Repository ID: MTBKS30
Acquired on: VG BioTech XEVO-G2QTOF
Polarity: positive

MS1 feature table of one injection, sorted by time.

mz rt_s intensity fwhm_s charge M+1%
796.129 130 5.1e2 4 1 48
717.258 130 4.1e2 4 - -
165.050 130 3.3e2 7 - -
145.027 130 3.3e2 4 - -
660.170 130 2.9e2 4 - -
577.139 130 1.8e2 9 - -
325.088 130 1.3e2 10 - -
244.155 130 1.2e2 7 - -
144.102 130 5.9e2 5 - -
409.049 130 5.3e2 5 - -
388.129 130 3.8e2 5 - -
458.152 130 2.7e2 10 - -
413.073 130 2.4e2 3 - -
130.047 130 1.4e2 8 - -
458.193 130 1.2e2 8 - -
458.164 131 6.0e2 8 - -
313.091 131 5.2e2 5 1 20
197.048 131 4.1e2 9 - -
438.144 131 4.0e2 6 - -
179.034 131 3.8e2 6 - -
153.055 131 3.8e2 15 - -
147.065 132 5.6e2 8 - -
467.064 132 2.5e2 8 - -
459.161 132 1.6e2 6 - -
423.144 132 1.5e2 3 - -
444.176 132 1.5e2 5 - -
141.056 132 1.2e2 18 - -
157.050 133 5.3e2 7 - -
291.089 133 2.6e2 10 - -
249.123 133 2.6e2 4 - -
309.099 133 2.1e2 7 - -
135.041 133 1.8e2 12 - -
678.178 133 1.7e2 9 - -
110.019 133 1.6e2 28 - -
349.100 133 1.6e2 8 - -
338.128 133 1.3e2 13 - -
387.119 133 1.3e2 5 - -
138.055 134 5.5e2 8 - -
111.043 134 3.3e2 8 - -
371.149 134 1.6e2 7 - -
175.055 134 1.2e2 9 - -
197.086 134 1.2e2 7 - -
341.095 134 1.2e2 9 - -
129.054 136 5.7e2 7 - -
139.037 136 5.7e2 11 - -
337.091 136 5.6e2 10 - -
327.106 136 4.3e2 7 - -
149.025 136 2.9e2 7 - -
281.106 136 2.8e2 5 - -
283.084 136 1.4e2 7 - -
311.121 136 2.3e2 8 - -
335.126 136 2.0e2 7 - -
261.088 137 4.9e2 8 - -
137.062 137 4.4e2 7 - -
131.048 137 2.8e2 6 - -
589.232 137 1.9e2 9 - -
113.963 137 1.8e2 13 - -
202.950 137 1.5e2 8 - -
168.067 138 6.2e2 7 - -
135.569 138 5.2e2 4 - -
235.060 138 3.3e2 6 - -
343.128 138 3.2e2 4 - -
195.113 138 3.0e2 5 - -
514.096 138 2.6e2 5 - -
157.077 138 2.1e2 4 - -
190.144 138 1.2e2 8 - -
165.054 139 4.5e2 5 - -
237.089 139 3.5e2 5 - -
277.067 139 2.8e2 5 - -
476.122 139 2.5e2 8 - -
171.993 139 1.9e2 22 - -
515.117 139 1.6e2 12 - -
303.109 139 1.6e2 7 - -
158.001 140 4.0e2 14 - -
277.073 140 2.1e2 9 - -
320.134 140 1.5e2 4 - -
153.051 141 3.0e2 3 - -
175.086 141 2.5e2 8 - -
164.106 141 2.3e2 4 - -
130.006 141 2.0e2 9 - -
369.125 141 1.2e2 7 - -
358.083 141 1.2e2 8 - -
382.186 141 4.1e2 5 - -
195.066 141 2.9e2 4 - -
339.152 141 1.7e2 5 - -
167.067 141 1.3e2 5 - -
110.017 142 1.5e2 4 - -
259.064 144 3.0e2 9 - -
707.231 144 2.6e2 8 - -
278.603 144 2.0e2 5 - -
169.979 144 1.9e2 5 - -
350.128 144 1.8e2 5 - -
111.020 144 1.3e2 24 - -
158.117 144 6.2e2 4 - -
169.048 144 4.6e2 4 - -
153.055 144 3.6e2 2 - -
113.057 144 3.2e2 3 - -
467.154 144 1.8e2 5 - -
148.062 144 1.3e2 9 - -
619.246 145 6.1e2 6 - -
139.038 145 5.9e2 5 - -
202.107 145 5.1e2 2 - -
605.225 145 3.8e2 3 - -
181.049 145 3.4e2 10 - -
145.046 145 1.9e2 6 - -
270.084 145 1.8e2 6 - -
209.123 145 1.4e2 7 - -
474.157 145 3.5e2 3 - -
184.097 145 2.4e2 3 - -
467.046 145 1.7e2 3 - -
279.110 145 1.5e2 3 - -
338.181 145 3.2e2 4 - -
182.986 145 2.4e2 23 - -
426.027 145 2.0e2 5 - -
283.130 145 1.7e2 6 - -
156.061 145 1.4e2 8 - -
155.033 146 4.5e2 5 - -
138.054 146 4.4e2 4 - -
265.121 146 3.0e2 8 - -
147.045 146 2.8e2 10 - -
808.287 146 1.7e2 8 - -
325.091 147 5.2e2 4 - -
164.069 147 4.7e2 4 - -
661.182 147 1.9e2 6 - -
175.059 148 4.4e2 9 - -
203.139 148 3.5e2 3 - -
727.207 148 3.0e2 9 - -
159.031 148 2.2e2 7 - -
390.142 148 1.2e2 8 - -
167.070 149 5.9e2 2 - -
371.100 149 5.5e2 8 - -
157.049 149 4.7e2 7 - -
409.153 149 3.2e2 8 - -
1014.252 149 3.0e2 8 - -
442.161 149 2.2e2 5 - -
659.148 149 2.2e2 6 - -
107.047 149 2.0e2 4 - -
151.074 149 1.7e2 8 - -
321.148 149 3.6e2 3 - -
186.956 149 3.2e2 11 - -
181.080 149 3.0e2 3 - -
606.234 149 2.8e2 4 - -
211.098 149 2.6e2 10 - -
154.990 149 1.7e2 9 - -
319.077 149 1.7e2 4 - -
353.076 149 1.5e2 7 - -
219.050 150 4.3e2 6 - -
309.093 150 3.0e2 6 - -
169.975 150 2.5e2 3 - -
181.093 150 2.2e2 6 - -
501.159 150 1.7e2 3 - -
317.107 150 1.5e2 12 - -
169.048 152 5.3e2 4 - -
125.057 152 2.0e2 3 - -
143.071 152 1.8e2 5 - -
465.150 152 1.8e2 13 - -
130.047 152 1.6e2 7 - -
236.151 152 1.5e2 4 - -
322.216 152 1.4e2 8 - -
235.061 152 6.4e2 5 - -
421.163 152 4.2e2 6 - -
178.049 152 3.6e2 3 - -
531.119 152 2.8e2 3 - -
458.156 152 2.6e2 7 - -
535.144 152 2.0e2 16 - -
127.040 152 1.9e2 8 - -
517.139 153 3.8e2 2 - -
709.201 153 5.3e2 9 - -
194.056 153 3.5e2 3 - -
110.020 153 3.0e2 34 - -
1013.248 153 1.7e2 5 - -
212.067 154 4.3e2 4 - -
1014.271 154 3.2e2 10 1 86
170.080 154 2.2e2 7 - -
413.076 154 1.8e2 5 - -
423.186 154 1.5e2 6 - -
193.052 154 1.3e2 4 - -
135.043 154 1.3e2 10 - -
143.068 154 1.3e2 3 - -
378.032 154 1.2e2 5 - -
209.154 154 5.3e2 5 - -
105.071 154 1.9e2 4 - -
121.027 154 1.9e2 3 - -
1012.232 154 1.6e2 20 - -
168.068 155 2.3e2 6 - -
127.037 155 2.2e2 13 - -
449.171 155 2.1e2 3 - -
549.208 155 1.9e2 4 - -
282.097 155 1.8e2 4 - -
155.069 155 1.8e2 4 - -
130.009 155 1.5e2 4 - -
319.106 155 1.3e2 4 - -
319.094 156 2.4e2 4 - -
325.063 156 1.9e2 7 - -
325.113 156 1.8e2 5 - -
489.140 156 1.7e2 4 - -
158.001 156 4.4e2 7 - -
341.138 156 3.3e2 2 - -
332.127 156 2.7e2 5 - -
605.228 156 2.2e2 4 - -
